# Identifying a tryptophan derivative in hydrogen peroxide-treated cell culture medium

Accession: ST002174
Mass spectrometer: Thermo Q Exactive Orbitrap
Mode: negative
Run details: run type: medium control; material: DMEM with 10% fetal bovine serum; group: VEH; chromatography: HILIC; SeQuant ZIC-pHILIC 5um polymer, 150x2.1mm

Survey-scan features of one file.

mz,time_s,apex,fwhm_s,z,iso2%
74.996,5,3.0e4,14,-,-
127.050,8,2.1e5,8,-,-
112.051,8,2.1e5,10,-,-
94.029,8,2.0e5,8,-,-
253.217,8,2.0e5,6,-,-
136.039,8,1.7e5,8,-,-
124.039,8,1.6e5,11,-,-
146.024,8,1.6e5,10,-,-
229.025,8,1.5e5,6,-,-
241.217,8,1.5e5,6,-,-
187.097,8,1.5e5,6,-,-
162.019,8,1.4e5,6,-,-
142.050,8,1.4e5,11,-,-
377.006,8,1.4e5,6,-,-
129.018,8,1.3e5,6,-,-
277.012,8,1.2e5,6,-,-
108.044,8,1.1e5,6,-,-
74.993,8,1.1e5,6,-,-
213.186,8,1.1e5,8,-,-
98.966,8,1.0e5,6,-,-
164.071,8,1.0e5,8,-,-
144.066,8,1.0e5,10,-,-
84.990,8,9.0e4,6,-,-
171.019,8,8.0e4,6,-,-
169.061,8,7.7e4,8,-,-
151.039,8,7.2e4,11,-,-
174.098,8,6.9e4,8,-,-
125.023,8,6.7e4,8,-,-
92.046,8,6.6e4,8,-,-
150.055,8,6.3e4,10,-,-
269.212,8,6.3e4,6,-,-
153.066,8,6.2e4,10,-,-
150.001,8,6.2e4,8,-,-
140.071,8,6.0e4,13,-,-
158.081,8,5.8e4,8,-,-
201.113,8,5.6e4,13,-,-
154.050,8,5.4e4,10,-,-
269.249,8,5.1e4,4,-,-
138.055,8,5.0e4,6,-,-
227.165,8,4.9e4,10,-,-
120.066,8,4.8e4,6,-,-
149.060,8,4.7e4,12,-,-
123.008,8,4.7e4,8,-,-
164.034,8,4.5e4,8,-,-
170.081,8,4.4e4,12,-,-
109.028,8,4.2e4,12,-,-
85.011,8,4.0e4,10,-,-
167.045,8,4.0e4,9,-,-
141.018,8,3.9e4,10,-,-
149.023,8,3.8e4,10,-,-
187.133,8,3.6e4,13,-,-
157.061,8,3.6e4,11,-,-
197.154,8,3.4e4,12,-,-
154.057,8,3.3e4,9,-,-
293.176,8,3.1e4,15,-,-
147.019,8,3.1e4,8,-,-
93.017,9,1.1e5,8,-,-
120.069,9,9.7e4,10,-,-
114.055,9,9.4e4,12,-,-
211.134,9,9.1e4,11,-,-
156.066,9,5.6e4,11,-,-
119.072,9,5.2e4,10,-,-
83.013,9,4.6e4,12,-,-
235.134,9,4.2e4,11,-,-
205.159,9,3.9e4,12,-,-
162.055,9,3.2e4,8,-,-
146.965,11,1.2e5,15,-,-
118.917,11,8.5e4,5,-,-
233.154,11,6.3e4,15,-,-
264.161,11,4.4e4,9,-,-
163.112,11,3.6e4,22,-,-
207.139,11,2.8e4,29,-,-
94.000,11,2.1e4,12,-,-
194.905,13,6.0e4,13,-,-
93.018,17,8.0e4,30,-,-
244.906,17,2.4e4,12,-,-
228.932,19,6.9e4,46,-,-
234.932,19,2.1e4,16,-,-
132.029,20,4.3e4,9,-,-
235.170,21,4.1e4,45,-,-
91.005,21,3.7e4,21,-,-
141.923,23,3.6e4,146,-,-
97.003,23,3.4e4,34,-,-
156.041,23,3.0e4,18,-,-
272.019,23,2.5e4,25,-,-
143.035,26,8.5e4,9,-,-
222.063,26,2.9e4,25,-,-
194.939,29,4.3e4,45,-,-
73.016,29,2.6e4,26,-,-
74.993,30,2.1e4,10,-,-
174.066,33,2.2e5,19,-,-
152.046,33,2.0e5,46,-,-
230.104,33,2.0e5,25,-,-
169.051,33,2.0e5,14,-,-
155.035,33,1.9e5,18,-,-
201.089,33,1.8e5,26,-,-
176.057,33,1.8e5,40,-,-
239.105,33,1.8e5,26,-,-
142.040,33,1.8e5,18,-,-
200.057,33,1.7e5,18,-,-
147.030,33,1.7e5,18,-,-
229.084,33,1.7e5,90,-,-
187.073,33,1.6e5,90,-,-
98.035,33,1.6e5,88,-,-
123.067,33,1.6e5,19,-,-
143.035,33,1.5e5,19,-,-
199.062,33,1.5e5,12,-,-
119.035,33,1.5e5,46,-,-
205.073,33,1.5e5,18,-,-
227.105,33,1.4e5,19,-,-
189.089,33,1.4e5,26,-,-
191.057,33,1.3e5,47,-,-
242.104,33,1.3e5,25,-,-
224.094,33,1.3e5,25,-,-
179.057,33,1.3e5,10,-,-
117.045,33,1.3e5,19,-,-
115.029,33,1.3e5,15,-,-
223.073,33,1.3e5,25,-,-
178.073,33,1.2e5,35,-,-
257.116,33,1.2e5,19,-,-
151.050,33,1.2e5,28,-,-
251.105,33,1.2e5,16,-,-
197.057,33,1.1e5,16,-,-
172.051,33,1.1e5,14,-,-
232.084,33,1.1e5,12,-,-
197.083,33,1.0e5,19,-,-
217.084,33,1.0e5,18,-,-
269.116,33,9.6e4,16,-,-
179.093,33,9.4e4,25,-,-
139.062,33,9.2e4,91,-,-
240.089,33,9.2e4,18,-,-
187.098,33,8.8e4,19,-,-
222.078,33,8.5e4,7,-,-
267.100,33,8.4e4,14,-,-
95.060,33,8.2e4,91,-,-
181.051,33,8.1e4,12,-,-
173.057,33,8.0e4,18,-,-
253.084,33,7.9e4,21,-,-
141.066,33,7.8e4,96,-,-
176.046,33,7.8e4,26,-,-
185.046,33,7.6e4,18,-,-
158.035,33,7.6e4,19,-,-
212.057,33,7.2e4,16,-,-
174.041,33,7.0e4,18,-,-
215.105,33,6.9e4,49,-,-
170.071,33,6.9e4,19,-,-
188.082,33,6.7e4,24,-,-
195.067,33,6.2e4,15,-,-
217.073,33,6.1e4,26,-,-
227.068,33,6.1e4,18,-,-
165.041,33,5.9e4,24,-,-
203.057,33,5.4e4,26,-,-
153.041,33,5.4e4,30,-,-
96.044,33,5.2e4,82,-,-
208.062,33,5.1e4,21,-,-
119.048,33,5.1e4,90,-,-
235.074,33,5.0e4,19,-,-
258.100,33,5.0e4,11,-,-
249.089,33,4.7e4,24,-,-
232.120,33,4.6e4,26,-,-
284.127,33,4.5e4,22,-,-
271.131,33,4.4e4,17,-,-
296.127,33,4.3e4,30,-,-
281.116,33,4.3e4,14,-,-
205.084,33,4.1e4,14,-,-
271.095,33,4.0e4,14,-,-
156.031,33,3.9e4,47,-,-
194.093,33,3.8e4,15,-,-
103.029,33,3.8e4,39,-,-
166.098,33,3.7e4,30,-,-
294.111,33,3.7e4,33,-,-
265.121,33,3.6e4,10,-,-
244.095,33,3.5e4,40,-,-
219.099,33,3.5e4,22,-,-
280.132,33,3.4e4,39,-,-
293.127,33,3.2e4,15,-,-
305.127,33,3.0e4,11,-,-
205.092,33,2.8e4,16,-,-
188.093,34,2.0e5,53,-,-
218.104,34,1.3e5,32,-,-
178.098,34,3.2e4,32,-,-
125.899,34,2.4e4,9,-,-
148.087,36,4.8e4,41,-,-
231.088,36,3.4e4,43,-,-
172.087,36,3.0e4,24,-,-
260.115,36,2.4e4,15,-,-
242.116,37,2.5e4,24,-,-
106.080,37,2.4e4,32,-,-
112.014,37,2.4e4,51,-,-
106.100,38,5.9e4,15,-,-
123.038,38,5.4e4,32,-,-
162.041,38,3.8e4,35,-,-
203.104,38,3.5e4,72,-,-
112.059,38,3.3e4,39,-,-
221.104,38,2.9e4,33,-,-
166.081,38,2.9e4,21,-,-
182.093,38,2.3e4,37,-,-
242.079,38,2.1e4,16,-,-
176.065,40,5.8e4,26,-,-
181.072,40,5.4e4,32,-,-
